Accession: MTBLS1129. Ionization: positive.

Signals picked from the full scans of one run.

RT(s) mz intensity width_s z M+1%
139 448.241 4.5e3 2 - -
139 614.925 4.0e3 3 - -
139 334.139 3.9e3 2 - -
140 348.175 1.2e4 3 1 17
140 346.221 1.1e4 2 - -
140 229.155 5.7e3 3 - -
140 243.184 2.1e4 2 2 31
140 302.081 5.2e3 2 - -
140 290.056 5.1e3 2 - -
140 227.081 2.7e4 2 - -
140 130.066 2.3e4 2 1 13
140 142.065 2.2e4 2 - -
140 243.044 1.4e4 2 - -
140 306.039 1.3e4 2 - -
140 447.132 1.3e4 2 - -
140 160.076 1.0e4 2 - -
140 373.002 9.2e3 2 - -
140 91.055 6.2e3 2 - -
140 341.012 6.1e3 2 - -
140 273.071 5.0e3 2 - -
141 389.207 8.7e3 3 - -
141 622.326 6.3e3 3 - -
141 622.069 4.0e3 2 - -
141 622.579 4.0e3 3 - -
141 261.143 1.8e4 2 - -
141 474.754 9.4e3 2 2 54
141 654.348 5.3e3 2 - -
141 416.249 5.3e3 2 2 51
141 415.243 4.3e3 2 - -
141 523.675 4.0e3 2 - -
142 708.356 2.8e4 3 - -
142 708.107 2.0e4 2 2 110
142 567.090 1.8e4 2 - -
142 708.859 1.2e4 2 - -
142 567.293 1.1e4 2 - -
142 590.315 7.1e3 2 - -
142 574.282 6.9e3 2 - -
142 590.064 5.9e3 3 2 72
142 654.338 5.3e3 3 2 51
142 654.091 4.3e3 2 2 101
142 566.893 2.2e4 2 - -
142 566.689 1.6e4 2 1 10
142 574.480 8.5e3 2 - -
142 574.684 6.5e3 2 - -
142 717.846 6.5e3 2 - -
142 717.594 5.3e3 2 2 98
142 574.881 4.2e3 2 - -
142 386.630 2.3e4 2 2 31
142 734.302 1.8e4 2 1 28
142 486.669 8.6e3 2 - -
142 236.073 5.4e3 4 - -
142 467.693 5.2e3 2 - -
142 405.603 4.2e3 2 - -
142 324.781 4.2e3 2 - -
142 367.654 4.1e3 2 - -
142 478.687 4.1e3 2 - -
142 378.639 4.0e3 2 2 50
143 577.263 9.7e3 2 - -
143 441.333 9.1e3 2 - -
143 221.172 7.2e3 2 - -
143 718.377 4.5e3 2 3 66
143 281.113 1.9e4 3 - -
143 332.182 7.1e3 3 - -
143 682.045 6.4e3 2 3 114
143 534.291 2.1e4 2 3 76
143 400.972 1.3e4 2 2 39
143 401.223 1.1e4 2 - -
143 169.045 4.9e3 132 - -
144 561.286 6.4e3 3 2 78
144 476.997 4.0e3 2 - -
144 561.537 8.6e3 2 - -
144 692.050 5.1e3 2 3 112
144 437.259 4.8e3 2 - -
144 476.747 4.1e3 2 2 57
144 618.819 7.4e3 3 - -
144 618.564 5.6e3 2 2 101
145 132.103 4.4e3 2 - -
145 676.082 7.5e3 2 2 102
145 362.193 7.5e3 2 - -
145 390.186 7.3e3 2 - -
145 236.070 4.8e3 2 - -
146 676.336 1.0e4 2 - -
146 378.632 8.3e3 2 2 39
146 718.302 8.0e3 2 1 35
146 321.134 4.0e3 3 - -
146 487.260 3.9e3 3 2 41
146 283.175 1.9e4 2 1 12
146 686.315 5.6e3 2 - -
147 362.637 5.2e3 2 2 39
147 236.073 4.9e3 2 - -
147 316.213 1.3e4 2 1 22
147 257.979 6.1e3 15 - -
148 257.975 6.4e3 4 - -
148 218.977 4.8e3 5 - -
148 328.702 6.7e3 3 2 38
148 434.877 6.6e3 2 3 80
148 506.271 1.0e4 2 2 53
148 506.519 1.0e4 2 - -
148 405.416 4.3e3 2 - -
148 405.217 4.2e3 2 - -
148 470.725 4.0e3 2 - -
149 461.248 6.0e3 2 3 77
149 126.991 5.1e3 80 - -
149 454.726 4.6e3 2 - -
149 458.555 8.7e3 2 - -
149 301.121 5.8e3 4 - -
149 477.560 5.3e3 2 - -
149 384.774 1.1e4 2 2 42
149 272.936 8.0e3 3 - -
149 424.900 5.1e3 3 1 17
150 520.243 1.9e4 3 3 75
150 760.882 1.2e4 2 2 83
150 286.175 5.7e3 2 - -
150 779.854 5.3e3 3 1 43
150 382.163 4.5e3 2 - -
150 771.870 4.1e3 3 2 85
150 423.226 5.2e3 2 - -
150 460.243 4.3e3 1 - -
150 255.945 1.4e4 45 - -
150 465.234 3.9e3 2 - -
151 269.126 2.4e4 2 - -
151 344.181 1.3e4 2 - -
151 188.071 9.0e3 2 - -
151 129.979 4.6e3 235 - -
151 198.940 2.1e4 1 - -
151 88.952 2.0e4 2 - -
151 318.878 1.2e4 1 - -
151 188.919 1.2e4 2 - -
151 429.253 1.1e4 1 - -
151 100.112 9.6e3 1 - -
151 231.907 7.5e3 10 - -
151 120.080 7.3e3 3 - -
151 77.038 6.2e3 2 - -
151 167.013 1.9e4 259 - -
151 585.374 8.8e3 2 - -
151 364.186 6.2e3 3 - -
151 236.070 5.0e3 7 - -
151 168.025 4.2e3 37 - -
152 402.417 4.2e3 2 - -
152 523.234 2.2e4 2 3 71
152 392.679 1.9e4 2 2 37
152 765.372 1.7e4 2 2 89
152 392.926 1.6e4 2 - -
152 517.908 5.4e3 2 3 91
152 535.878 5.4e3 2 3 68
152 402.160 4.4e3 2 - -
152 295.129 2.6e4 2 1 14
152 166.087 4.2e3 3 - -
153 551.282 1.1e4 2 2 51
153 397.204 7.4e3 2 - -
153 560.256 1.2e4 2 3 108
153 820.899 1.0e4 2 2 85
153 130.159 6.1e3 3 - -
153 839.875 4.2e3 2 2 72
153 344.227 2.1e4 2 1 17
153 365.154 4.9e3 2 - -
153 600.319 4.4e3 3 - -
153 396.175 3.9e3 2 - -
154 366.164 6.6e3 2 - -
154 500.263 5.5e3 2 - -
154 600.112 5.1e3 2 - -
154 481.225 5.1e3 2 2 50
154 236.999 4.9e3 19 - -
154 218.977 4.7e3 3 - -
154 147.036 4.2e3 17 - -
155 167.549 4.9e3 49 - -
155 358.197 1.5e4 2 - -
155 326.209 5.0e3 3 - -
156 583.277 6.0e3 2 2 50
156 246.170 1.1e4 3 - -
156 661.204 4.1e3 2 - -
156 660.776 1.3e4 3 - -
156 770.736 1.1e4 2 - -
156 678.926 9.7e3 2 - -
156 660.921 9.6e3 2 - -
156 621.828 9.0e3 2 - -
156 660.636 8.1e3 3 - -
156 770.567 7.4e3 2 3 121
156 661.061 6.8e3 3 - -
156 715.793 6.7e3 3 - -
156 771.066 6.5e3 3 - -
156 679.499 5.9e3 2 - -
156 840.743 5.8e3 2 3 76
156 621.950 5.5e3 2 - -
156 578.305 5.5e3 2 - -
156 715.072 5.4e3 2 1 57
156 594.437 4.9e3 2 - -
156 660.486 4.6e3 2 - -
156 694.784 4.6e3 2 - -
156 678.785 4.5e3 2 - -
156 578.177 3.9e3 2 2 66
156 993.504 2.4e4 2 1 10
156 834.415 2.3e4 2 1 9
156 993.705 2.3e4 2 1 6
156 715.355 1.9e4 2 - -
156 993.301 1.9e4 2 1 31
156 834.246 1.7e4 2 3 124
156 993.905 1.7e4 2 - -
156 715.498 1.7e4 2 - -
156 834.746 1.6e4 3 - -
